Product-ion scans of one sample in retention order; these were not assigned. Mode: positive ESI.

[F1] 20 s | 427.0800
idx Mass RA
1 158.9967 34
2 201.0072 54
3 219.0178 42
4 232.9283 46
5 234.9607 26
6 243.0175 77
7 250.9392 29
8 261.0278 100
9 279.0386 78
10 321.0488 41

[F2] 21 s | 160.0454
idx Mass RA
1 72.9374 17
2 84.9598 15
3 90.9477 13
4 100.0245 7
5 105.0033 7
6 113.9638 100
7 128.0193 42
8 131.9743 49
9 133.0347 7
10 146.0299 10

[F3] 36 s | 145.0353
idx Mass RA
1 56.9653 4
2 84.9599 100
3 85.0286 3
4 97.0077 5
5 99.0441 5
6 100.1123 3
7 102.9703 23
8 120.9809 11
9 121.9663 6
10 122.0193 71

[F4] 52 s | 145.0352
idx Mass RA
1 56.9653 4
2 84.9598 100
3 85.0285 3
4 86.0965 5
5 97.0077 5
6 99.0440 5
7 102.9703 26
8 120.9808 10
9 121.9664 5
10 122.0192 65

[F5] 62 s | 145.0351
idx Mass RA
1 56.9653 4
2 84.9598 100
3 85.0286 3
4 97.0076 5
5 99.0440 4
6 100.1122 3
7 102.9703 23
8 120.9808 11
9 121.9662 4
10 122.0193 64

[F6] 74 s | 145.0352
idx Mass RA
1 56.9653 4
2 84.9599 100
3 85.0285 4
4 97.0078 5
5 99.0440 5
6 100.1119 2
7 102.9703 24
8 120.9809 12
9 121.9663 4
10 122.0193 68

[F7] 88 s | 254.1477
idx Mass RA
1 84.9601 6
2 87.0442 13
3 89.0596 3
4 194.1153 100
5 195.1176 2
6 213.9230 11
7 230.9105 2
8 230.9574 2
9 231.9339 2

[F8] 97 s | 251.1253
idx Mass RA
1 80.9481 7
2 84.9600 10
3 143.0703 11
4 200.9190 10
5 204.9329 9
6 210.9507 11
7 217.1071 13
8 232.9279 25
9 233.1525 8
10 251.1251 100

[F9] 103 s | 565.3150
idx Mass RA
1 83.8847 6
2 102.0913 94
3 265.1116 7
4 302.1957 16
5 388.4493 7
6 485.3585 100
7 486.3659 10
8 565.3188 42

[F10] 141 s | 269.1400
idx Mass RA
1 83.0492 10
2 110.0964 4
3 115.0390 8
4 138.0914 100
5 156.1019 11
6 227.0591 18
7 245.0692 45
8 246.0735 10
9 263.0800 20
10 264.0843 4

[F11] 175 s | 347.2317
idx Mass RA
1 67.0548 6
2 80.9482 5
3 83.0857 5
4 91.0543 5
5 93.0701 6
6 107.0859 6
7 133.1010 5
8 220.1471 5
9 275.2017 6
10 347.2310 100

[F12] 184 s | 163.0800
idx Mass RA
1 84.9598 9
2 100.0246 5
3 105.0337 100
4 113.9637 5
5 116.9664 14
6 117.0701 2
7 121.0165 4
8 139.9825 32
9 140.0301 8
10 145.0651 3

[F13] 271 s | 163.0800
idx Mass RA
1 95.0496 3
2 105.0336 100
3 106.0371 5
4 113.9642 2
5 121.0161 4
6 131.9749 2
7 139.0274 3

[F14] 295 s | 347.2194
idx Mass RA
1 57.0706 1
2 79.9730 1
3 83.0860 2
4 95.0858 1
5 107.0864 1
6 305.2080 46
7 305.2430 2
8 306.2118 21
9 347.2197 100

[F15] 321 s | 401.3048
idx Mass RA
1 69.0702 30
2 80.9480 14
3 81.0701 27
4 83.0858 22
5 95.0854 38
6 109.1013 32
7 123.1168 23
8 137.1325 29
9 383.2953 100
10 401.3018 62

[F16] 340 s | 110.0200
idx Mass RA
1 69.0450 3
2 70.0655 4
3 72.9374 3
4 77.9990 7
5 86.0065 3
6 87.0041 100
7 88.0043 8
8 90.9476 2
9 96.0094 12
10 97.0096 5

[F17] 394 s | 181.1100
idx Mass RA
1 57.9352 5
2 98.9612 8
3 116.9720 100
4 117.9809 3
5 125.9722 3
6 139.0979 3
7 139.9880 67
8 140.9960 11
9 148.9617 3
10 164.0820 8

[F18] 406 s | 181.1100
idx Mass RA
1 57.9352 5
2 98.9613 8
3 116.9719 100
4 117.9797 3
5 125.9724 4
6 139.0977 2
7 139.9879 69
8 140.9960 10
9 148.9616 4
10 164.0819 7

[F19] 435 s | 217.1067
idx Mass RA
1 80.9480 27
2 129.8576 6
3 134.0709 6
4 135.0659 6
5 135.9261 7
6 153.9370 38
7 176.0808 7
8 176.1181 9
9 200.1174 6
10 217.1048 100

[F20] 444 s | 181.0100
idx Mass RA
1 57.9356 5
2 98.9612 8
3 116.9720 100
4 121.0767 3
5 135.0923 3
6 138.1028 6
7 139.0983 6
8 139.9880 56
9 140.9963 5
10 164.0817 6

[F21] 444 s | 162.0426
idx Mass RA
1 90.9765 8
2 121.0162 81
3 121.0760 8
4 122.0712 7
5 122.0838 2
6 135.0918 2
7 139.0268 100
8 140.0817 2
9 162.0428 100

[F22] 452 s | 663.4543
idx Mass RA
1 57.0704 23
2 229.2043 6
3 327.0783 27
4 383.1434 37
5 439.2035 73
6 495.2649 100
7 496.2693 12
8 551.3305 74
9 607.3900 24
10 660.8495 6

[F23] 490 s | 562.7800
idx Mass RA
1 88.9726 3
2 88.9928 3
3 90.9767 100
4 158.9642 55
5 180.0363 3
6 226.9526 24
7 320.9543 3
8 443.8499 3

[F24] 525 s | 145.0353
idx Mass RA
1 56.9653 4
2 62.9295 7
3 84.9599 100
4 97.0077 4
5 102.9703 26
6 116.9721 5
7 118.9674 6
8 120.9809 12
9 121.9663 44
10 122.0193 54

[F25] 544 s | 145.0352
idx Mass RA
1 56.9652 3
2 84.9598 100
3 85.9631 3
4 97.0077 4
5 99.0441 5
6 102.9703 27
7 118.9675 4
8 120.9809 12
9 121.9662 15
10 122.0193 58

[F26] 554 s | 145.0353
idx Mass RA
1 56.9653 4
2 84.9598 100
3 85.0284 3
4 97.0077 4
5 99.0441 4
6 102.9703 26
7 120.9809 11
8 121.9662 13
9 122.0193 61
10 126.9722 3

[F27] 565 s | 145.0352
idx Mass RA
1 56.9653 3
2 84.9598 100
3 85.0285 3
4 85.9632 3
5 97.0076 5
6 99.0441 4
7 102.9703 24
8 120.9808 11
9 121.9663 10
10 122.0193 64

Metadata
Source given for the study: environmental samples
MS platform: Q Exactive
Study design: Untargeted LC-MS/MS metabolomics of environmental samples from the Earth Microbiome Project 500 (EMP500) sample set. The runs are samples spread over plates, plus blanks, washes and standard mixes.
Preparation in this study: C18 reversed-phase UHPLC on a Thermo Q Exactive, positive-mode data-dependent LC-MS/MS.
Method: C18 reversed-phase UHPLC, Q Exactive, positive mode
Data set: EMP 500 Metabolomics
Accession: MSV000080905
